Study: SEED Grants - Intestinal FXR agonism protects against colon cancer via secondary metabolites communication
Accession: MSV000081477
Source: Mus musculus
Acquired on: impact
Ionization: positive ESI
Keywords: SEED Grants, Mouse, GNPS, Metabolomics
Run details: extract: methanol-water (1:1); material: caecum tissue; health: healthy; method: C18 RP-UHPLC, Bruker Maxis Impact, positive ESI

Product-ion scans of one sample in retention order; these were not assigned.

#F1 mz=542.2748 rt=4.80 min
Mass: 183.1012; 210.1304; 211.0953; 211.1344; 212.1373; 235.1344; 236.1399; 252.1387; 253.1445; 254.1496; 411.2210; 483.2633; 542.2736
rel. int.: 8; 4; 3; 16; 3; 11; 4; 11; 100; 20; 3; 10; 4

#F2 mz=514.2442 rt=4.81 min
Mass: 183.1022; 184.0867; 224.1065; 225.1129; 226.1162
rel. int.: 24; 6; 11; 100; 15

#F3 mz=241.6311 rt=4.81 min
Mass: 97.0487; 98.0549; 106.0682; 116.0426; 144.0407; 145.0176; 168.0913; 172.0371; 181.0810; 182.0962; 183.1046; 188.1025; 193.0372; 196.1137; 197.1179; 198.1209; 198.2215; 200.0815; 203.0989; 211.1373; 213.1170; 219.0616
rel. int.: 11; 30; 8; 9; 7; 7; 12; 10; 6; 11; 7; 7; 6; 10; 100; 30; 6; 8; 11; 29; 10; 9

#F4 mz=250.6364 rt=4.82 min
Mass: 98.0550; 106.0711; 144.0438; 166.0773; 172.0383; 182.0946; 183.1030; 196.1102; 197.1183; 198.1223; 210.1271; 211.1332; 212.1409; 214.1206
rel. int.: 17; 10; 3; 5; 6; 4; 6; 15; 100; 14; 3; 23; 4; 6

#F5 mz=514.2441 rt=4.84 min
Mass: 182.0957; 183.1023; 184.0871; 224.1068; 225.1130; 226.1165
rel. int.: 4; 25; 7; 12; 100; 14

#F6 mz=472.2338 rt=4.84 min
Mass: 182.0964; 183.1024; 184.1055
rel. int.: 11; 100; 12

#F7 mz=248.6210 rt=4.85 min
Mass: 98.0545; 103.0453; 106.0720; 145.0904; 154.0734; 157.0943; 182.0974; 183.0208; 183.1072; 184.0858; 184.1066; 186.0423; 196.1103; 197.1194; 197.1756; 198.1211; 211.1325; 212.1401; 213.1402; 214.1275; 215.0924; 218.0801
rel. int.: 20; 6; 6; 8; 8; 7; 7; 7; 14; 6; 9; 6; 27; 100; 6; 24; 22; 6; 8; 12; 6; 6

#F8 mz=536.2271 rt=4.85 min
Mass: 121.0939; 182.0999; 183.1035; 197.1145; 198.1244; 199.0945; 211.1293; 225.1140; 227.1225; 229.0909; 234.1272; 235.1373; 249.1091; 249.1481; 263.0587; 264.0647; 265.0622; 411.2186; 447.2401; 483.2579; 534.3280; 536.2275
rel. int.: 4; 7; 11; 25; 6; 5; 5; 19; 4; 13; 10; 13; 5; 5; 13; 10; 5; 5; 9; 7; 4; 100

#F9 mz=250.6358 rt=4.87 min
Mass: 98.0554; 182.0939; 183.1041; 196.1117; 197.1184; 198.1242; 211.1325; 212.1427; 218.0792
rel. int.: 5; 4; 3; 17; 100; 13; 11; 4; 3

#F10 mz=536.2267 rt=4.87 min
Mass: 145.0995; 153.1110; 166.0959; 182.0952; 183.1006; 196.1139; 197.1170; 205.1260; 225.1113; 226.1187; 229.0918; 235.1387; 263.0601; 268.1268; 411.2207; 447.2544; 463.2454; 465.2588; 466.2594; 533.3326; 534.3204; 536.2278
rel. int.: 5; 6; 4; 5; 17; 4; 10; 4; 17; 5; 8; 4; 28; 4; 4; 9; 3; 4; 3; 4; 6; 100

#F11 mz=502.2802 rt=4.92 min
Mass: 196.1114; 197.1186; 198.1220; 210.1281; 211.0984; 211.1339; 212.1006; 212.1368; 487.2544; 502.2801
rel. int.: 15; 100; 14; 12; 30; 88; 8; 15; 3; 52

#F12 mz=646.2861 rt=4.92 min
Mass: 183.1031; 196.1114; 197.1178; 198.1211; 470.2529; 471.2578
rel. int.: 3; 12; 100; 12; 20; 7

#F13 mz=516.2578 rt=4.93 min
Mass: 182.0971; 183.1029; 184.0889; 184.1059; 185.0933; 197.1154; 211.0992; 211.1327; 224.1053; 225.1120; 226.1167; 235.1315; 240.1265; 246.1231; 372.1892
rel. int.: 3; 24; 9; 8; 4; 9; 3; 9; 14; 100; 18; 4; 5; 6; 3

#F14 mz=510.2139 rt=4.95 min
Mass: 182.0957; 183.1033; 184.0864; 224.1071; 225.1129; 226.1154
rel. int.: 4; 27; 13; 18; 100; 11

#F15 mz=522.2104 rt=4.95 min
Mass: 132.0962; 183.1039; 197.1163; 210.0902; 211.0978; 211.1377; 212.1083; 217.0624; 220.1056; 221.1128; 225.1206; 234.1281; 235.1341; 236.1407; 237.1446; 263.0606; 275.2072; 304.1038; 395.1674; 437.2620; 520.2418; 522.2112
rel. int.: 4; 5; 9; 6; 35; 5; 4; 9; 6; 5; 5; 18; 77; 24; 4; 8; 4; 4; 4; 4; 9; 100

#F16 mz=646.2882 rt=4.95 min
Mass: 183.1005; 196.1214; 197.1187; 198.1202; 211.0981; 211.1284; 212.0977; 221.1213; 225.1103; 226.1163; 239.1300; 243.2090; 251.0860; 356.1161; 374.1532; 470.2559; 522.2169; 554.6296; 556.1530; 556.1840; 588.2190; 644.0133
rel. int.: 6; 12; 100; 20; 23; 9; 8; 10; 27; 10; 8; 7; 6; 6; 6; 28; 9; 7; 7; 7; 14; 7

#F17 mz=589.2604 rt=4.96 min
Mass: 182.0947; 183.1042; 184.1047; 197.1221; 209.0777; 210.0902; 211.0963; 212.0999; 220.1053; 235.1328; 270.0939; 271.1004; 272.1276; 298.1369; 315.1145; 316.1220; 317.1245; 318.1285; 464.2799; 465.2450; 508.2705; 570.2008
rel. int.: 8; 8; 10; 10; 10; 14; 59; 13; 8; 34; 6; 7; 5; 5; 32; 100; 16; 5; 8; 5; 6; 6

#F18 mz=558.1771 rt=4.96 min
Mass: 152.1411; 161.1387; 183.1035; 196.1120; 197.1175; 198.1212; 210.0889; 211.0972; 212.0972; 221.1249; 235.1430; 253.1454; 284.0356; 285.0414; 286.0462; 287.0472; 370.6750; 431.2766; 455.2665; 483.2551; 538.1712; 556.1834
rel. int.: 6; 5; 6; 5; 12; 5; 11; 40; 7; 6; 6; 5; 16; 100; 17; 6; 5; 12; 5; 5; 5; 9

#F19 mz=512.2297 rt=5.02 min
Mass: 182.0964; 183.1025; 184.0869; 221.1181; 224.1065; 225.1134; 226.1173; 465.2516
rel. int.: 5; 30; 8; 5; 14; 100; 11; 3

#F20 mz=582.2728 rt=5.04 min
Mass: 292.1328; 293.1389; 294.1441
rel. int.: 11; 100; 19

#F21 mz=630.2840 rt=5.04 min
Mass: 183.1028; 196.1138; 197.1192; 198.1245; 209.0795; 211.1003; 211.1301; 219.0858; 225.1135; 226.1167
rel. int.: 10; 9; 100; 11; 7; 4; 3; 3; 17; 4

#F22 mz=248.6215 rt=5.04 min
Mass: 96.0829; 98.0563; 102.0961; 103.0563; 106.0694; 107.0735; 116.9628; 144.0421; 155.0843; 161.0736; 167.0878; 177.0714; 183.1021; 196.1082; 197.1174; 198.1238; 201.9233; 207.1686; 210.1295; 211.1347; 212.1334; 216.0657
rel. int.: 9; 44; 7; 7; 23; 7; 9; 8; 22; 6; 11; 12; 14; 25; 100; 24; 7; 8; 15; 16; 8; 12

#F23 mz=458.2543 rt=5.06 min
Mass: 182.0964; 183.1024; 184.1054
rel. int.: 13; 100; 14

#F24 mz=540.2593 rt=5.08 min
Mass: 183.1029; 184.1050; 220.1102; 234.1279; 235.1337; 236.1399; 237.1439; 251.1284; 263.0579; 264.0623; 265.0566; 268.1317; 398.1973; 399.2008; 426.1912; 540.2596
rel. int.: 27; 11; 10; 9; 100; 49; 9; 8; 12; 9; 3; 6; 31; 7; 10; 39

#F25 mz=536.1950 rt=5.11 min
Mass: 182.0954; 183.1025; 184.1057; 262.0528; 263.0590; 264.0634
rel. int.: 12; 100; 12; 4; 42; 4

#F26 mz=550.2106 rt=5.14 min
Mass: 183.1040; 194.0943; 195.1032; 196.1097; 197.1143; 213.1131; 276.0687; 277.0753; 278.0769; 279.0738
rel. int.: 3; 3; 41; 51; 10; 5; 12; 100; 14; 5

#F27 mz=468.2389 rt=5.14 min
Mass: 146.0605; 183.1030; 194.0952; 195.1029; 196.1055; 198.0930; 199.0973; 274.1440; 468.2387
rel. int.: 3; 5; 10; 100; 14; 14; 19; 8; 5

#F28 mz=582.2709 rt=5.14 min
Mass: 183.0982; 292.1326; 293.1404; 294.1426; 500.2018; 501.2065; 580.1575
rel. int.: 3; 12; 100; 13; 13; 6; 5

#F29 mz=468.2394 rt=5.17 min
Mass: 183.1029; 194.0976; 195.1024; 196.1059; 197.1191; 198.1203; 199.0968; 274.1428; 340.1593; 468.2412
rel. int.: 11; 10; 100; 22; 15; 3; 12; 3; 3; 5

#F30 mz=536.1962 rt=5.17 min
Mass: 182.0967; 183.1020; 184.1056; 234.1307; 235.1350; 236.1411; 249.1475; 251.1264; 262.0530; 263.0592; 264.0616
rel. int.: 10; 100; 10; 3; 5; 4; 5; 4; 6; 36; 6

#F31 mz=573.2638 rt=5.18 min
Mass: 182.0952; 183.1029; 196.1140; 197.1181; 198.1214; 211.1323; 267.1618; 465.2488; 483.2648; 539.2920
rel. int.: 5; 5; 16; 100; 15; 3; 3; 3; 3; 6

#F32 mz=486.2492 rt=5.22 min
Mass: 183.1014; 196.1115; 197.1181; 198.1216
rel. int.: 6; 15; 100; 17

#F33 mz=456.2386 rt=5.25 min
Mass: 182.0958; 183.1026; 184.1062
rel. int.: 17; 100; 11

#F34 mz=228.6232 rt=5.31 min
Mass: 131.0701; 146.0598; 147.0452; 156.0452; 163.0607; 165.0700; 166.0763; 167.0798; 168.0809; 174.0553; 181.0875; 182.0954; 183.1022; 184.1070; 199.0742; 200.0770
rel. int.: 3; 5; 3; 3; 3; 7; 30; 11; 4; 7; 7; 13; 100; 17; 17; 3

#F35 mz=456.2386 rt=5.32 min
Mass: 182.0960; 183.1024; 184.1056
rel. int.: 14; 100; 15

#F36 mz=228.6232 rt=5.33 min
Mass: 129.0313; 146.0570; 147.0447; 165.0695; 166.0752; 167.0766; 174.0547; 181.0895; 182.0960; 183.1023; 184.1060; 198.0648; 199.0733
rel. int.: 3; 3; 5; 6; 37; 9; 6; 7; 16; 100; 16; 4; 15

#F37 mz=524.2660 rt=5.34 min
Mass: 220.1106; 234.1272; 235.1336; 236.1395; 237.1436; 524.2645
rel. int.: 8; 12; 100; 33; 5; 73

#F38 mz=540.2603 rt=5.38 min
Mass: 197.1165; 220.1093; 234.1268; 235.1342; 236.1399; 237.1458; 251.1281; 268.1317; 398.1976; 399.2025; 426.1930; 540.2601
rel. int.: 3; 16; 14; 100; 33; 8; 4; 3; 25; 6; 8; 25

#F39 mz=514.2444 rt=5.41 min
Mass: 182.0967; 183.1025; 184.0866; 197.1161; 211.1354; 224.1062; 225.1131; 226.1161; 257.1382
rel. int.: 5; 36; 11; 3; 3; 10; 100; 14; 4

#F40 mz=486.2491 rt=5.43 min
Mass: 146.0597; 185.1181; 198.0892; 212.1059; 213.1129; 214.1166; 274.1429
rel. int.: 7; 3; 8; 10; 100; 13; 10

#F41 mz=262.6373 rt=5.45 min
Mass: 103.0542; 104.0536; 118.0699; 130.0721; 134.0114; 155.0785; 164.0656; 179.0826; 194.1123; 205.0864; 206.0967; 207.1012; 208.1087; 220.1090; 221.1173; 222.1213; 233.1197; 234.1332; 235.1319; 236.1409; 237.1448; 243.1243
rel. int.: 5; 5; 15; 5; 4; 4; 6; 6; 4; 7; 22; 100; 16; 22; 31; 6; 4; 6; 43; 58; 9; 4

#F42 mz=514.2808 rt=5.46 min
Mass: 196.1111; 197.1183; 210.1279; 211.1340; 212.1370; 225.1132; 514.2805
rel. int.: 5; 20; 12; 100; 16; 3; 9

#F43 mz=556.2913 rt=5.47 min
Mass: 220.1095; 235.1328; 249.1494; 266.1544; 267.1271; 267.1603; 268.1640; 455.3102; 526.2840; 527.2829; 538.2827; 554.2763
rel. int.: 3; 6; 5; 14; 4; 100; 15; 6; 6; 3; 7; 3

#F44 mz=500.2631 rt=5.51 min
Mass: 196.1136; 197.1176; 198.1239; 210.1258; 211.1335; 212.1392; 226.1079; 227.1255; 374.1956; 375.2002; 387.1683; 402.1858; 500.2636
rel. int.: 4; 68; 13; 9; 100; 22; 4; 3; 19; 6; 7; 4; 41

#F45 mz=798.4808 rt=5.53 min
Mass: 129.1021; 159.0902; 182.0962; 183.1023; 184.1008; 196.1092; 197.1185; 198.1200; 363.2028; 409.1626; 410.1622; 415.2498; 485.2353; 495.3269; 542.2596; 545.2712; 566.1761; 595.2827; 637.2482; 670.3148; 706.2304; 795.4808
rel. int.: 7; 7; 7; 49; 6; 9; 100; 18; 6; 78; 38; 7; 6; 7; 6; 8; 6; 6; 6; 6; 6; 7

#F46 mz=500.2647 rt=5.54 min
Mass: 177.0779; 196.1164; 197.1187; 198.1222; 199.0968; 210.1276; 211.1340; 212.1393; 213.0699; 213.1453; 226.0834; 227.0929; 244.1322; 357.1570; 374.1972; 375.2022; 387.1698; 388.1794; 402.1951; 500.2653
rel. int.: 4; 8; 58; 14; 9; 12; 100; 24; 4; 4; 6; 19; 5; 3; 22; 3; 9; 3; 5; 36

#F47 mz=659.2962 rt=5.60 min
Mass: 211.1346; 222.0904; 239.0912; 310.1444; 311.1481; 334.0972; 337.1319; 338.1403; 339.1397; 370.1713
rel. int.: 5; 4; 3; 43; 9; 3; 12; 100; 33; 11

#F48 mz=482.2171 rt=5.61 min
Mass: 131.0981; 149.0940; 183.1033; 186.9853; 190.9878; 197.1234; 198.1471; 199.0928; 210.0915; 211.0982; 211.1347; 212.1015; 231.1729; 240.9707; 291.0933; 307.6742; 327.0587; 348.0823; 355.1776; 364.9796; 424.1786; 440.6602
rel. int.: 5; 7; 23; 5; 4; 8; 7; 7; 13; 100; 9; 17; 5; 5; 5; 5; 5; 5; 4; 4; 5; 5

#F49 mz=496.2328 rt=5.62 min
Mass: 171.0161; 182.0964; 183.1032; 184.0860; 190.0978; 196.0844; 196.1116; 197.1159; 209.1234; 211.1332; 224.1051; 225.1122; 226.1149; 241.1118; 325.2650; 337.1625; 395.2275; 413.2370; 431.2491; 432.2476; 449.2585; 467.2666
rel. int.: 6; 7; 53; 7; 5; 5; 5; 18; 9; 7; 10; 100; 17; 6; 5; 5; 7; 13; 22; 9; 17; 13

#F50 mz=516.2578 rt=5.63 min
Mass: 183.1027; 196.1102; 197.1182; 198.0907; 199.0975; 200.0981; 211.1342; 212.1368; 225.1126; 234.1271; 235.1338; 236.1432; 240.1022; 241.1079; 242.1122; 243.1145
rel. int.: 4; 5; 7; 8; 77; 13; 36; 5; 4; 4; 4; 5; 6; 100; 18; 4

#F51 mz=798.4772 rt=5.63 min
Mass: 183.1019; 196.1130; 197.1183; 198.1202; 277.2155; 389.2703; 391.2826; 409.1634; 410.1664; 413.2619; 473.3312; 485.2446; 486.2507; 491.3377; 509.3456; 762.4847
rel. int.: 16; 16; 100; 15; 4; 3; 4; 75; 16; 8; 4; 3; 3; 7; 3; 3

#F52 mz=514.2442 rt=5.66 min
Mass: 197.1169; 198.0920; 199.0971; 200.1011; 210.1286; 211.1340; 212.1380; 240.0992; 241.1076; 242.1100
rel. int.: 7; 8; 51; 6; 5; 41; 8; 8; 100; 15

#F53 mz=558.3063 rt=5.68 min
Mass: 182.0792; 197.1192; 210.1274; 211.1338; 212.1384; 267.1580; 321.2549; 339.2651; 524.2653; 558.3129
rel. int.: 9; 7; 13; 100; 14; 7; 4; 5; 5; 6

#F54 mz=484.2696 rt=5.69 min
Mass: 179.0920; 182.0950; 183.1021; 184.0893; 184.1081; 197.1187; 210.0919; 211.0972; 211.1349; 212.1012; 212.1395
rel. int.: 5; 4; 24; 8; 6; 8; 8; 100; 13; 9; 4

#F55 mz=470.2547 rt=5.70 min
Mass: 183.1024; 196.1118; 197.1183; 198.1216; 470.2542
rel. int.: 9; 10; 100; 17; 3

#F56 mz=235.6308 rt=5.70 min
Mass: 163.0625; 166.0762; 181.0872; 182.0962; 183.1027; 184.1072; 196.1114; 197.1189; 198.1229
rel. int.: 7; 4; 5; 14; 100; 18; 6; 30; 9

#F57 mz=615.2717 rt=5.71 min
Mass: 168.0915; 169.0928; 197.1171; 209.1170; 325.1303; 326.1399; 327.1424; 615.2726
rel. int.: 28; 3; 3; 4; 11; 100; 24; 8

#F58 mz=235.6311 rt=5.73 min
Mass: 162.0536; 163.0636; 166.0769; 169.0901; 181.0857; 182.0952; 183.1027; 184.1062; 196.1122; 197.1188; 198.1226
rel. int.: 4; 4; 5; 3; 7; 20; 100; 16; 6; 42; 8

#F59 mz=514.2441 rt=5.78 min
Mass: 146.0603; 148.0770; 159.0650; 164.0712; 198.0926; 199.0973; 200.0982; 240.1023; 241.1081; 242.1119; 256.1340; 274.1438; 275.1487; 276.1577
rel. int.: 13; 4; 3; 21; 4; 53; 8; 6; 75; 11; 7; 100; 16; 4

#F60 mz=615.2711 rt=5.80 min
Mass: 167.0852; 168.0912; 169.0936; 209.1171; 225.1140; 325.1327; 326.1411; 327.1426; 328.1447
rel. int.: 4; 28; 6; 8; 7; 15; 100; 20; 4

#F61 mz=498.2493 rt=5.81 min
Mass: 182.0959; 183.1024; 184.0869; 224.1065; 225.1129; 226.1167
rel. int.: 4; 39; 11; 10; 100; 13

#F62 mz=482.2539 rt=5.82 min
Mass: 109.0652; 196.1120; 197.1180; 198.1218; 210.1266; 211.1337; 212.1383; 277.1793; 467.2280; 482.2538
rel. int.: 6; 14; 91; 10; 13; 100; 18; 8; 4; 50

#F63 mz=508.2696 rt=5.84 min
Mass: 220.1101; 234.1280; 235.1339; 236.1401; 237.1147; 237.1455; 268.1299; 508.2694
rel. int.: 6; 12; 100; 49; 5; 8; 5; 100
